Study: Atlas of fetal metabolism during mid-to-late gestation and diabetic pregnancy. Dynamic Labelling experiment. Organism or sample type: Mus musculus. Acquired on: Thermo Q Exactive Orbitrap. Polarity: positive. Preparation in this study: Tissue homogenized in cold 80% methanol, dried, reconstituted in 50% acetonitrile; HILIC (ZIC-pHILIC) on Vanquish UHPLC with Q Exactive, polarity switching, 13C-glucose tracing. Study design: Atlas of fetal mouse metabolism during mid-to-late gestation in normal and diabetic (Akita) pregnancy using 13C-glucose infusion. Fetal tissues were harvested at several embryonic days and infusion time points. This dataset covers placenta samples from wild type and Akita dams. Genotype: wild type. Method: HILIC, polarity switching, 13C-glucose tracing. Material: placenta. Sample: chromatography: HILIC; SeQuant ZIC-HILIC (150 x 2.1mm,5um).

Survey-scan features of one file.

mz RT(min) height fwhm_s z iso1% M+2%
144.9273 16.37 6.1e5 32 1 1 7
250.8911 16.37 1.2e5 31 1 3 7
128.9534 16.73 7.9e5 138 1 1 1
274.9096 16.73 1.1e5 86 - - -
234.9172 16.78 1.5e5 117 1 3 2
171.1125 17.01 2.2e5 140 - - -
171.1125 17.87 2.4e5 52 - - -
188.1755 19.06 4.2e5 71 1 10 4
79.0217 20.34 5.0e5 53 - - -
234.0765 20.62 6.7e5 358 1 7 5
143.0394 20.84 1.5e5 345 - - -
171.1126 20.90 3.2e5 211 - - -
212.0947 22.17 6.9e6 421 - - -
79.0217 22.17 4.8e5 122 - - -
214.0904 22.17 3.2e5 417 1 7 -
171.1125 22.28 3.3e5 59 - - -
213.0980 22.33 5.1e5 417 - - -
233.9671 22.55 1.1e5 213 - - -
316.1874 22.99 1.9e5 13 - - -
365.2060 22.99 1.4e5 17 1 18 -
383.2164 22.99 1.4e5 20 1 22 -
405.1983 22.99 1.0e5 17 1 23 -
276.1951 23.04 3.3e6 13 1 18 2
172.1329 23.04 6.3e5 16 1 9 -
228.1954 23.04 6.3e5 16 1 13 -
149.0231 23.04 6.1e5 13 1 9 -
109.1014 23.04 3.3e5 20 1 9 -
290.2681 23.04 2.8e5 13 1 16 -
155.1064 23.04 2.8e5 16 1 8 -
234.1847 23.04 2.5e5 13 1 13 -
220.1327 23.04 1.9e5 13 1 13 -
161.0958 23.04 1.5e5 13 - - -
205.0856 23.04 1.3e5 16 1 15 -
173.1170 23.04 1.3e5 16 1 9 -
294.2056 23.04 1.0e5 17 - - -
279.0926 23.10 1.9e6 16 1 20 2
313.1424 23.10 1.1e5 13 1 23 -
338.3407 23.16 1.6e6 13 1 24 -
171.1125 23.16 4.6e5 56 - - -
256.2628 23.16 1.7e5 13 - - -
95.0607 23.21 1.2e5 60 1 6 -
663.4519 23.32 2.4e5 23 1 47 11
202.1798 23.32 1.5e5 36 1 12 -
680.4783 23.32 1.2e5 23 1 47 12
144.9819 23.38 1.7e5 37 1 5 45
369.0223 23.88 1.7e5 57 1 19 68
114.0913 24.15 1.6e5 20 - - -
79.0217 24.21 3.7e5 77 - - -
118.0863 24.83 1.6e5 24 - - -
171.1125 25.28 4.0e5 94 - - -
79.0217 25.39 3.6e5 117 - - -
118.0863 25.73 1.6e5 54 - - -
114.0913 25.95 1.7e5 121 - - -
118.0863 26.34 1.8e5 37 - - -
118.0862 26.62 2.0e5 17 - - -
114.0913 26.62 1.6e5 13 - - -
114.0913 26.95 1.6e5 20 - - -
114.0914 27.34 1.6e5 40 - - -
95.0859 27.34 1.0e5 27 - - -
79.0217 27.63 3.3e5 44 - - -
130.1589 27.74 1.7e6 40 1 9 -
